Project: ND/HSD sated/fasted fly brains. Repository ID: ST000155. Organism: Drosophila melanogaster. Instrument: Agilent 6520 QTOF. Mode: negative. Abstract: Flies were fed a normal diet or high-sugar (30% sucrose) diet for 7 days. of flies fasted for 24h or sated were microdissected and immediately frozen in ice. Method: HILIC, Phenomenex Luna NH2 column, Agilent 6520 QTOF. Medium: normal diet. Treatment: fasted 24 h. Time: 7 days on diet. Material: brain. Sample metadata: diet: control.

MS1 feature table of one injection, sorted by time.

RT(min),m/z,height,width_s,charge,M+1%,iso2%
21.44,455.837,7.8e2,16,-,-,-
21.46,552.818,1.1e3,27,-,-,-
21.46,255.231,7.0e2,7,-,-,-
21.47,294.888,1.9e3,20,-,-,-
21.47,439.871,8.1e2,8,-,-,-
21.49,286.912,2.3e3,47,-,-,-
21.49,210.918,2.1e3,21,-,-,-
21.49,208.934,1.7e3,12,-,-,-
21.49,214.912,1.5e3,19,-,-,-
21.49,306.075,9.1e2,9,-,-,-
21.49,1041.046,7.2e2,7,-,-,-
21.52,475.844,1.8e3,5,-,-,-
21.52,288.911,9.8e2,5,-,-,-
21.54,380.901,7.8e2,11,-,-,-
21.56,204.034,2.3e3,9,-,-,-
21.56,248.026,2.0e3,8,-,-,-
21.56,126.057,1.1e3,8,-,-,-
21.59,742.066,8.6e2,12,-,-,-
21.61,255.235,7.9e2,6,-,-,-
21.66,173.078,8.0e2,31,-,-,-
21.66,416.101,7.8e2,6,-,-,-
21.67,192.023,1.1e3,13,-,-,-
21.69,417.096,2.5e3,15,-,-,-
21.69,234.992,9.7e2,7,-,-,-
21.69,219.023,8.2e2,10,-,-,-
21.71,508.948,1.6e3,13,1,23,-
21.71,90.020,1.2e3,11,-,-,-
21.71,431.114,9.4e2,14,-,-,-
21.72,294.994,2.2e3,11,1,22,-
21.72,111.009,1.5e3,10,-,-,-
21.72,302.013,1.3e3,9,-,-,-
21.72,114.927,1.1e3,40,-,-,-
21.72,358.876,1.0e3,11,-,-,-
21.72,450.949,1.0e3,16,-,-,-
21.72,59.014,9.9e2,10,-,-,-
21.72,176.980,9.8e2,16,-,-,-
21.72,1000.925,9.1e2,32,-,-,-
21.72,125.025,7.5e2,9,-,-,-
21.72,141.017,7.0e2,10,-,-,-
21.74,205.036,2.5e3,14,-,-,-
21.74,179.030,2.5e3,12,-,-,-
21.74,152.046,1.7e3,11,-,-,-
21.74,534.945,1.7e3,19,-,-,-
21.74,455.970,1.6e3,15,-,-,-
21.74,98.953,1.6e3,15,-,-,-
21.74,254.907,1.3e3,20,-,-,-
21.74,89.043,1.3e3,9,-,-,-
21.74,255.233,1.3e3,16,-,-,-
21.74,358.880,1.2e3,69,-,-,-
21.74,371.974,1.2e3,14,-,-,-
21.74,134.973,1.1e3,32,-,-,-
21.74,198.954,9.6e2,21,-,-,-
21.74,586.923,7.8e2,12,-,-,-
21.74,293.996,7.2e2,12,-,-,-
21.74,71.033,7.0e2,10,-,-,-
21.76,138.940,1.5e3,32,-,-,-
21.76,150.937,1.2e3,15,-,-,-
21.76,656.795,8.2e2,26,-,-,-
21.76,248.974,8.1e2,12,-,-,-
21.76,386.984,7.7e2,15,-,-,-
21.76,499.842,6.6e2,43,-,-,-
21.77,330.899,1.1e3,6,-,-,-
21.77,167.027,7.3e2,17,-,-,-
21.77,416.102,7.1e2,7,-,-,-
21.79,274.882,2.1e3,40,-,-,-
21.79,157.125,1.4e3,14,-,-,-
21.79,176.045,1.2e3,18,-,-,-
21.81,260.918,1.0e3,32,-,-,-
21.81,254.959,9.2e2,30,-,-,-
21.81,94.981,8.3e2,48,-,-,-
21.81,233.044,7.3e2,15,-,-,-
21.82,208.936,1.7e3,10,-,-,-
21.82,176.935,1.3e3,14,-,-,-
21.82,430.834,1.3e3,17,-,-,-
21.84,293.891,1.9e3,47,-,-,-
21.84,214.917,1.3e3,4,-,-,-
21.84,212.912,1.2e3,34,-,-,-
21.84,165.136,1.2e3,32,-,-,-
21.84,272.883,1.1e3,7,-,-,-
21.84,458.826,8.8e2,8,-,-,-
21.84,374.855,8.7e2,23,-,-,-
21.84,364.891,8.4e2,9,-,-,-
21.84,371.868,7.5e2,23,-,-,-
21.86,294.889,2.4e3,28,-,-,-
21.86,412.826,2.0e3,52,-,-,-
21.86,137.937,1.3e3,17,-,-,-
21.86,143.108,9.2e2,4,-,-,-
21.87,255.236,9.3e2,10,-,-,-
21.87,276.928,7.1e2,18,-,-,-
21.92,416.873,8.6e2,11,-,-,-
21.92,374.861,8.0e2,9,-,-,-
21.92,458.830,7.7e2,11,-,-,-
21.97,612.786,8.6e2,18,-,-,-
21.99,435.082,6.6e2,8,-,-,-
22.01,288.911,1.5e3,15,-,-,-
22.01,121.130,1.1e3,64,-,-,-
22.01,519.853,9.6e2,10,-,-,-
22.01,408.879,9.2e2,11,-,-,-
22.01,577.816,8.6e2,26,-,-,-
22.02,380.904,1.0e3,36,-,-,-
22.02,520.844,6.7e2,24,-,-,-
22.04,339.898,7.0e2,20,-,-,-
22.04,413.865,6.6e2,8,-,-,-
22.06,150.938,8.8e2,3,-,-,-
22.07,519.848,8.8e2,23,-,-,-
22.07,580.816,6.8e2,9,-,-,-
22.17,479.887,1.7e3,14,-,-,-
22.17,293.894,1.6e3,7,-,-,-
22.17,557.859,7.2e2,10,-,-,-
22.17,501.841,6.6e2,10,-,-,-
22.19,227.945,1.8e3,10,-,-,-
22.21,149.968,1.7e3,10,-,-,-
22.21,78.960,1.5e3,12,-,-,-
22.21,497.898,1.1e3,10,-,-,-
22.21,173.078,1.0e3,9,-,-,-
22.21,255.233,7.7e2,15,-,-,-
22.21,519.847,7.2e2,6,-,-,-
22.21,419.920,7.0e2,13,-,-,-
22.22,575.875,6.6e2,5,-,-,-
22.24,287.912,7.1e2,23,-,-,-
22.29,577.821,1.1e3,23,-,-,-
22.31,314.891,9.7e2,15,-,-,-
22.31,353.854,9.5e2,26,-,-,-
22.32,330.902,1.4e3,40,-,-,-
22.32,254.909,1.3e3,23,-,-,-
22.32,413.852,9.0e2,7,-,-,-
22.32,477.838,7.8e2,32,-,-,-
22.34,490.797,9.1e2,6,1,47,48
22.36,364.889,9.4e2,33,-,-,-
22.36,501.837,6.8e2,19,-,-,-
22.37,374.854,9.8e2,29,-,-,-
22.37,456.965,9.2e2,40,-,-,-
22.37,291.082,8.1e2,22,-,-,-
22.37,399.863,7.5e2,18,-,-,-
22.39,214.914,1.6e3,36,-,-,-
22.41,176.931,1.5e3,39,-,-,-
22.41,272.879,1.4e3,44,-,-,-
22.41,656.796,1.1e3,10,-,-,-
22.44,354.854,1.2e3,31,-,-,-
22.44,176.980,1.0e3,57,-,-,-
22.46,198.953,7.0e2,17,-,-,-
22.47,656.788,1.2e3,9,-,-,-
22.49,208.069,8.3e2,19,-,-,-
22.51,580.812,1.1e3,32,-,-,-
22.52,314.898,9.2e2,10,-,-,-
22.52,235.918,6.9e2,8,-,-,-
22.54,364.892,9.6e2,13,-,-,-
22.54,595.789,8.6e2,20,-,-,-
22.54,682.784,7.8e2,19,-,-,-
22.56,255.233,1.1e3,23,-,-,-
22.57,260.918,1.0e3,24,-,-,-
22.57,332.885,6.7e2,9,-,-,-
22.61,272.882,1.4e3,68,-,-,-
22.61,435.086,7.2e2,7,-,-,-
22.62,176.935,1.4e3,10,-,-,-
22.62,176.045,1.0e3,34,-,-,-
22.62,455.834,1.0e3,55,-,-,-
22.62,291.086,7.8e2,7,-,-,-
22.64,293.891,2.2e3,27,-,-,-
22.64,416.870,1.2e3,51,-,-,-
22.64,270.930,9.8e2,17,-,-,-
22.64,554.812,9.6e2,24,-,-,-
22.66,957.975,1.4e3,11,-,-,-
22.66,550.767,7.4e2,22,-,-,-
22.66,399.866,7.3e2,7,-,-,-
22.67,296.878,7.1e2,13,-,-,-
22.69,372.863,1.7e3,38,-,-,-
22.69,639.782,9.7e2,27,1,66,-
22.71,390.867,1.6e3,64,-,-,-
22.71,448.001,1.2e3,12,-,-,-
22.71,134.973,1.0e3,32,-,-,-
22.71,956.973,9.9e2,77,-,-,-
22.71,501.843,9.2e2,11,-,-,-
22.71,478.997,8.6e2,13,-,-,-
22.71,1002.928,8.3e2,9,-,-,-
22.71,760.773,7.7e2,10,-,-,-
22.72,330.903,1.6e3,40,1,29,-
22.72,519.017,1.5e3,11,-,-,-
22.72,463.021,1.2e3,11,-,-,-
22.72,432.828,1.2e3,38,-,-,-
22.72,499.843,1.1e3,61,-,-,-
22.72,596.814,9.7e2,15,-,-,-
22.72,595.784,8.3e2,8,-,-,-
22.72,537.806,8.0e2,34,-,-,-
22.72,478.837,6.6e2,15,-,-,-
22.74,138.938,1.9e3,73,-,-,-
22.74,214.916,1.7e3,17,-,-,-
22.74,413.856,1.3e3,12,-,-,-
22.74,291.083,1.2e3,11,-,-,-
22.74,399.863,1.2e3,121,-,-,-
22.74,442.871,9.8e2,39,-,-,-
22.74,463.978,8.3e2,11,-,-,-
22.74,655.789,7.9e2,34,-,-,-
22.74,379.908,7.3e2,23,-,-,-
22.76,252.924,2.1e3,43,-,-,-
22.76,457.832,1.7e3,80,-,-,-
22.76,415.874,1.5e3,87,-,-,-
22.76,98.952,1.4e3,48,-,-,-
22.76,311.903,1.4e3,49,-,-,-
22.76,137.937,1.2e3,70,-,-,-
